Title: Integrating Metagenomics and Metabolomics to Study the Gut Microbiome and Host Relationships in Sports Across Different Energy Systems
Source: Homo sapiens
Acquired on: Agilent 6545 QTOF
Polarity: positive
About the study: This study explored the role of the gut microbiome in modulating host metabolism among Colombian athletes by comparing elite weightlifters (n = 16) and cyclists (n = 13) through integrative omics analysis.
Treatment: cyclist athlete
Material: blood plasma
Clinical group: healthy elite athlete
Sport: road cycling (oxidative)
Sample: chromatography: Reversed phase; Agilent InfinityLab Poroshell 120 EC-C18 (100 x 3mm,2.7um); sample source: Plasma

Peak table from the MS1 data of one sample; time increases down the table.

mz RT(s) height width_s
772.469 770 1.3e3 12
386.296 770 1.3e3 8
449.809 771 3.4e3 6
366.322 771 2.2e3 5
57.070 771 1.4e3 24
854.584 772 9.2e3 8
228.232 772 2.4e3 4
688.545 772 1.5e3 10
494.361 773 2.9e3 5
427.796 773 1.6e3 6
920.455 773 1.4e3 13
84.946 774 1.8e3 20
646.279 775 8.9e3 6
98.984 775 7.4e3 7
626.297 775 5.7e3 5
623.291 775 5.0e3 5
240.100 775 3.5e3 3
1070.722 775 3.4e3 3
487.281 775 3.4e3 5
662.254 775 2.7e3 5
869.374 775 2.5e3 5
833.351 775 2.1e3 5
613.261 775 1.8e3 5
616.269 775 1.8e3 4
822.539 775 1.7e3 15
618.265 775 1.7e3 4
580.289 775 1.4e3 4
368.425 775 1.4e3 7
691.275 775 1.3e3 7
763.561 775 1.3e3 17
809.656 775 1.3e3 8
104.107 776 7.2e3 5
506.361 776 7.0e3 5
606.288 776 3.7e3 6
607.291 776 2.7e3 4
259.170 776 2.6e3 5
566.341 776 2.5e3 5
592.348 776 1.9e3 5
768.550 777 4.8e3 23
167.994 777 2.1e3 4
405.336 777 2.0e3 5
719.571 777 1.4e3 10
387.327 777 1.4e3 5
478.350 777 1.3e3 7
429.319 778 6.0e3 7
424.363 778 4.5e3 5
531.257 778 3.1e3 6
407.338 778 2.2e3 10
395.240 778 2.2e3 4
547.232 778 1.6e3 8
705.478 778 1.4e3 12
90.948 778 1.4e3 21
118.098 779 1.4e3 60
860.494 779 1.3e3 7
454.389 781 5.5e3 5
661.451 781 2.1e3 12
312.363 782 8.1e3 7
163.112 782 4.3e3 4
906.490 782 1.8e3 16
762.555 782 1.7e3 10
860.501 782 1.3e3 46
406.329 782 1.3e3 11
400.380 783 6.2e3 5
232.170 783 3.4e3 5
406.331 783 1.8e3 34
884.500 783 1.6e3 21
468.390 784 4.7e3 9
473.346 784 3.3e3 4
291.232 784 2.6e3 18
617.427 784 1.9e3 13
883.497 784 1.4e3 12
575.284 785 4.7e3 6
573.401 785 3.5e3 9
904.478 785 3.0e3 16
381.206 785 2.3e3 5
118.967 785 1.8e3 10
451.362 785 1.3e3 10
886.512 785 1.3e3 38
920.453 785 1.3e3 12
881.484 786 1.9e3 15
95.086 786 1.6e3 12
591.257 786 1.5e3 6
158.154 786 1.4e3 51
71.940 787 3.0e3 27
882.493 787 2.4e3 14
756.590 787 2.1e3 7
249.185 787 2.0e3 6
221.190 787 1.9e3 7
191.143 787 1.9e3 5
778.537 787 1.5e3 21
112.099 787 1.4e3 63
464.345 787 1.3e3 14
530.378 787 1.3e3 7
504.307 788 7.1e3 4
279.233 788 4.7e3 7
538.245 788 2.9e3 5
505.350 788 2.9e3 5
447.347 788 2.6e3 16
223.170 788 1.9e3 4
107.086 788 1.9e3 25
133.101 788 1.7e3 9
474.365 788 1.6e3 5
908.507 788 1.5e3 19
504.341 788 1.5e3 8
619.491 788 1.4e3 24
319.227 788 1.4e3 4
105.935 788 1.3e3 7
95.050 788 1.3e3 7
461.324 788 1.3e3 7
147.080 788 1.3e3 5
360.290 789 7.8e3 4
880.479 789 2.8e3 24
165.091 789 2.0e3 7
421.332 789 1.5e3 7
221.154 789 1.4e3 4
479.334 789 1.3e3 54
441.322 790 4.3e3 6
485.350 790 4.1e3 7
529.376 790 3.9e3 14
247.206 790 2.3e3 12
796.587 790 2.2e3 6
359.208 790 1.5e3 6
831.571 790 1.3e3 16
512.416 791 6.9e3 5
414.322 791 3.0e3 8
397.295 791 2.1e3 10
768.640 791 1.4e3 9
798.628 791 1.3e3 28
487.281 792 6.9e3 8
564.328 792 5.7e3 7
592.347 792 3.1e3 7
843.991 792 2.2e3 6
549.363 792 1.9e3 8
315.180 792 1.5e3 9
820.616 792 1.4e3 23
550.830 793 9.1e3 5
623.291 793 7.9e3 8
1070.219 793 6.9e3 4
580.291 793 6.7e3 7
812.513 793 6.5e3 5
869.373 793 6.2e3 7
314.030 793 5.2e3 6
258.111 793 5.2e3 5
797.038 793 5.1e3 6
543.345 793 5.1e3 5
627.472 793 4.5e3 4
606.287 793 4.1e3 9
808.032 793 3.3e3 5
566.340 793 3.3e3 7
1066.707 793 3.0e3 4
805.026 793 2.8e3 5
536.353 793 2.7e3 5
841.977 793 2.1e3 4
166.063 793 1.9e3 5
563.821 793 1.9e3 6
823.501 793 1.7e3 5
240.099 793 1.4e3 4
125.000 794 6.8e3 7
550.388 794 5.6e3 5
535.356 794 4.9e3 5
641.451 794 4.8e3 6
619.295 794 4.4e3 7
1074.752 794 3.8e3 4
1091.700 794 3.3e3 6
825.001 794 3.0e3 4
316.026 794 2.6e3 4
608.324 794 2.1e3 7
595.295 794 1.7e3 4
256.024 794 1.5e3 5
798.598 794 1.5e3 40
683.439 794 1.5e3 4
561.821 794 1.3e3 5
626.297 795 9.0e3 8
104.135 795 2.8e3 6
943.616 795 2.0e3 5
681.429 795 1.7e3 9
680.217 795 1.6e3 8
814.571 795 1.4e3 14
556.443 796 4.7e3 14
891.355 796 1.8e3 7
614.340 796 1.7e3 7
797.589 796 1.5e3 44
117.935 796 1.4e3 18
503.256 796 1.3e3 6
618.266 796 1.3e3 7
927.137 796 1.3e3 7
646.279 797 8.8e3 11
102.092 797 2.5e3 11
662.252 797 2.4e3 7
769.555 797 2.2e3 23
788.669 797 1.9e3 11
865.524 797 1.4e3 6
833.350 797 1.3e3 7
73.945 797 1.3e3 20
600.469 798 4.9e3 14
680.426 798 1.9e3 7
616.268 798 1.8e3 9
78.997 799 1.6e3 13
352.322 800 1.5e3 6
645.497 800 1.3e3 11
486.378 801 2.7e3 5
882.489 801 1.8e3 6
675.508 801 1.3e3 37
828.552 801 1.3e3 14
461.325 802 2.7e3 10
281.052 802 2.2e3 4
421.332 802 2.0e3 9
809.660 802 1.4e3 8
559.399 802 1.3e3 5
688.520 803 2.7e3 7
285.243 803 2.6e3 4
123.117 803 2.3e3 9
519.404 803 2.0e3 4
282.279 804 3.7e3 6
689.559 804 1.5e3 63
529.351 805 2.9e3 5
820.604 805 1.6e3 13
773.622 805 1.4e3 14
468.442 806 5.5e3 5
776.574 806 1.9e3 11
87.937 806 1.8e3 67
140.068 806 1.6e3 21
416.367 806 1.3e3 22
862.573 807 1.3e3 4
383.205 808 2.3e3 45
150.027 808 1.9e3 12
886.511 808 1.6e3 20
165.055 808 1.3e3 18
583.325 809 3.9e3 8
219.174 809 3.5e3 6
805.608 809 1.4e3 8
503.335 810 8.1e3 4
481.354 810 3.4e3 4
463.343 810 3.2e3 6
149.097 810 2.7e3 9
101.060 810 1.8e3 12
74.938 810 1.7e3 21
431.393 810 1.5e3 27
177.128 810 1.4e3 16
719.536 810 1.4e3 18
81.070 810 1.4e3 15
499.381 810 1.3e3 5
572.369 811 4.1e3 5
688.522 811 3.4e3 5
167.107 811 2.7e3 6
245.176 811 2.4e3 4
355.070 811 2.2e3 7
97.102 811 2.0e3 7
736.521 811 1.5e3 26
585.375 811 1.4e3 23
96.938 811 1.3e3 12
157.122 812 2.7e3 6
287.222 812 2.5e3 5
97.065 812 2.2e3 8
95.086 812 2.2e3 9
203.128 812 1.7e3 5
158.154 812 1.6e3 53
886.500 812 1.6e3 9
445.333 812 1.5e3 19
905.512 812 1.3e3 17
282.280 813 3.7e3 5
507.366 813 3.2e3 6
467.373 813 2.1e3 5
788.668 813 1.9e3 4
824.550 813 1.9e3 7
468.344 813 1.6e3 5
505.351 814 7.5e3 5
644.494 814 4.1e3 7
223.170 814 3.4e3 5
228.233 814 2.8e3 6
450.320 814 2.8e3 10
678.508 814 1.8e3 13
57.070 815 1.7e3 16
105.034 815 1.5e3 34
199.170 816 6.5e3 5
386.382 816 2.1e3 31
121.072 816 1.5e3 15
102.955 816 1.5e3 27
692.495 816 1.5e3 32
600.470 817 4.2e3 6
55.055 817 2.1e3 11
115.964 817 2.0e3 25
592.471 817 1.9e3 43
344.317 817 1.8e3 9
860.525 817 1.3e3 11
552.402 818 3.6e3 7
574.265 818 2.2e3 15
648.468 818 2.1e3 9
649.470 818 1.7e3 10
602.431 818 1.6e3 8
556.442 819 4.8e3 8
579.220 819 2.2e3 10
163.076 819 2.0e3 21
604.442 819 1.7e3 24
575.270 819 1.5e3 13
716.517 819 1.5e3 18
860.498 820 2.1e3 18
91.940 820 1.7e3 13
679.510 820 1.5e3 55
475.380 820 1.5e3 4
62.929 820 1.5e3 34
77.941 821 5.4e3 130
532.375 821 3.6e3 7
580.417 821 3.4e3 8
768.553 821 3.3e3 11
512.415 822 7.9e3 8
822.539 822 2.0e3 48
560.416 822 1.8e3 31
770.567 822 1.6e3 18
495.391 822 1.3e3 5
129.018 823 3.6e3 8
561.414 823 3.3e3 5
111.008 823 1.9e3 6
530.358 823 1.7e3 6
399.327 824 6.5e3 4
468.390 824 5.9e3 6
425.215 824 5.0e3 4
558.404 824 3.6e3 8
185.080 824 2.9e3 7
139.003 824 2.7e3 5
451.364 824 2.1e3 6
816.640 824 1.7e3 26
441.357 824 1.3e3 5
325.180 825 8.6e3 5
481.350 825 5.6e3 5
479.372 825 5.6e3 4
424.364 825 4.7e3 6
536.391 825 3.4e3 8
619.491 825 2.3e3 22
339.272 825 2.2e3 20
764.559 825 1.9e3 46
123.117 825 1.5e3 20
481.374 825 1.5e3 8
719.573 825 1.5e3 8
538.387 826 7.1e3 8
376.319 826 5.2e3 7
407.337 826 4.0e3 6
568.457 826 3.4e3 5
319.299 826 3.4e3 8
746.569 826 2.4e3 42
341.267 826 1.9e3 7
151.096 826 1.3e3 10
363.311 827 7.2e3 6
133.086 827 2.7e3 8
372.253 827 2.3e3 4
297.241 827 2.2e3 16
380.338 827 1.8e3 4
798.599 827 1.6e3 12
522.355 827 1.5e3 13
177.112 827 1.4e3 38
386.233 828 4.6e3 4
107.049 828 4.4e3 18
391.189 828 2.2e3 4
205.123 828 1.9e3 6
910.515 828 1.5e3 30
445.332 828 1.5e3 23
800.539 828 1.3e3 6
514.378 829 2.8e3 11
421.332 829 1.8e3 8
478.350 829 1.5e3 13
718.577 829 1.4e3 36
838.553 829 1.4e3 8
449.363 830 2.8e3 18
489.356 830 2.6e3 20
385.292 830 1.4e3 8
338.377 830 1.4e3 22
658.509 830 1.3e3 14
478.330 831 3.7e3 111
492.365 831 1.8e3 15
431.393 831 1.4e3 14
75.955 831 1.3e3 38
340.356 831 1.3e3 17
456.405 832 7.8e3 4
388.394 832 4.9e3 6
281.248 832 3.7e3 6
788.664 832 2.6e3 10
883.498 832 2.0e3 43
907.497 832 2.0e3 27
466.361 832 1.8e3 14
461.325 832 1.6e3 23
922.465 832 1.5e3 40
82.938 832 1.5e3 9
785.711 832 1.4e3 11
133.101 833 5.9e3 6
475.341 833 2.4e3 4
171.102 833 2.0e3 5
389.343 833 1.7e3 11
909.512 833 1.7e3 44
507.366 834 6.9e3 11
507.272 834 6.5e3 5
300.290 834 6.0e3 4
523.246 834 4.0e3 6
467.373 834 3.0e3 5
678.506 834 2.3e3 105
189.112 834 2.2e3 5
338.363 834 2.0e3 9
485.352 834 1.9e3 11
132.102 834 1.4e3 34
410.347 834 1.3e3 20
380.315 834 1.3e3 4
